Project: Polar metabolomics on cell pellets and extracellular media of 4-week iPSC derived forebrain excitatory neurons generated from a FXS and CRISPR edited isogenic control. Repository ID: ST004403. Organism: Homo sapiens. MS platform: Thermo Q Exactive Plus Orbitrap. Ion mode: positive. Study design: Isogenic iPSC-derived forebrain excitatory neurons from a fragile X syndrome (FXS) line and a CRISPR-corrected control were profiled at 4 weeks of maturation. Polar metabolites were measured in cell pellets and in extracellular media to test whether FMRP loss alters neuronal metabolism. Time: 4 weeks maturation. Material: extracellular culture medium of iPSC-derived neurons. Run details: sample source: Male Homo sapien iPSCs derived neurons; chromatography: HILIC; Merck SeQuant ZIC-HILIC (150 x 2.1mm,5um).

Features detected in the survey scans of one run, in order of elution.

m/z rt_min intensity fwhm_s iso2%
142.086 5.88 1.7e5 30 -
212.103 5.88 1.4e5 9 -
239.126 5.88 1.3e5 9 -
151.087 5.88 1.1e5 26 -
126.092 5.88 1.1e5 22 -
168.069 5.88 7.7e4 24 -
249.061 5.90 6.8e5 13 -
95.061 5.90 6.3e5 47 -
98.072 5.90 5.4e5 23 -
482.194 5.90 3.1e5 13 -
121.040 5.90 2.2e5 14 -
129.066 5.90 2.0e5 23 -
88.113 5.90 1.8e5 34 -
213.123 5.90 1.5e5 40 -
114.055 5.90 1.4e5 30 -
475.133 5.90 9.2e4 11 -
324.096 5.90 8.7e4 14 -
124.040 5.90 6.4e4 26 -
126.066 5.93 4.1e5 26 -
258.108 5.93 2.3e5 16 -
141.102 5.93 1.9e5 43 -
251.185 5.93 1.6e5 32 -
494.158 5.93 1.5e5 12 -
158.165 5.93 1.3e5 33 -
123.067 5.93 9.4e4 27 -
265.035 5.93 8.3e4 12 -
193.108 5.93 5.4e4 17 -
108.056 5.93 5.4e4 10 -
504.173 5.95 4.0e5 12 -
233.121 5.95 3.2e5 34 -
183.092 5.95 3.2e5 26 -
158.154 5.95 2.7e5 37 -
284.197 5.95 1.9e5 22 -
299.044 5.95 1.9e5 16 -
79.022 5.95 1.7e5 43 -
163.075 5.95 1.5e5 30 -
100.051 5.95 1.5e5 27 -
132.098 5.95 1.3e5 17 -
188.092 5.95 1.0e5 19 -
199.108 5.95 9.7e4 29 -
108.081 5.95 7.3e4 26 -
122.097 5.95 6.5e4 24 -
282.048 5.97 4.2e5 13 -
169.076 5.97 2.5e5 24 -
146.980 5.97 2.3e5 49 -
182.165 5.97 1.7e5 36 -
139.087 5.97 1.6e5 37 -
520.146 5.97 8.0e4 16 -
251.069 5.97 7.3e4 12 -
171.092 5.97 5.2e4 13 -
302.196 5.97 4.9e4 16 -
98.072 6.00 6.3e5 34 -
168.077 6.00 3.8e5 39 -
487.179 6.00 2.6e5 9 -
210.197 6.00 2.3e5 44 -
428.275 6.00 1.5e5 23 -
477.163 6.00 1.5e5 13 -
105.045 6.00 1.3e5 27 -
186.124 6.00 1.3e5 29 -
134.071 6.00 9.2e4 26 -
323.062 6.00 7.1e4 16 -
269.211 6.00 6.5e4 14 -
165.068 6.00 6.1e4 17 -
167.118 6.00 6.1e4 10 -
207.107 6.00 6.0e4 19 -
536.163 6.00 5.9e4 7 -
330.061 6.02 2.2e5 20 -
184.072 6.02 1.9e5 16 -
236.059 6.02 1.8e5 14 -
166.098 6.02 1.1e5 26 -
89.071 6.02 1.1e5 29 -
132.056 6.02 9.2e4 23 -
139.098 6.02 7.5e4 19 -
184.133 6.02 5.0e4 16 -
509.160 6.02 5.0e4 7 -
111.056 6.05 5.5e5 50 -
157.061 6.05 1.5e5 14 -
295.129 6.05 1.2e5 17 -
371.088 6.05 1.1e5 32 -
125.038 6.05 8.7e4 23 -
167.154 6.05 8.5e4 23 -
156.991 6.05 5.5e4 14 -
113.071 6.07 4.1e5 47 -
276.082 6.07 2.4e5 37 -
279.093 6.07 8.5e4 14 -
124.041 6.07 7.8e4 17 -
166.065 6.07 6.9e4 16 -
84.064 6.07 5.6e4 10 -
139.018 6.09 3.4e5 32 -
188.128 6.09 1.7e5 34 -
167.082 6.09 1.2e5 27 -
114.128 6.09 9.2e4 24 -
455.185 6.09 7.7e4 23 -
97.992 6.09 7.7e4 17 -
178.098 6.09 4.7e4 10 -
164.067 6.12 3.9e5 50 -
329.064 6.12 2.2e5 32 -
144.928 6.12 1.6e5 14 -
138.066 6.12 1.2e5 30 -
176.066 6.12 9.5e4 20 -
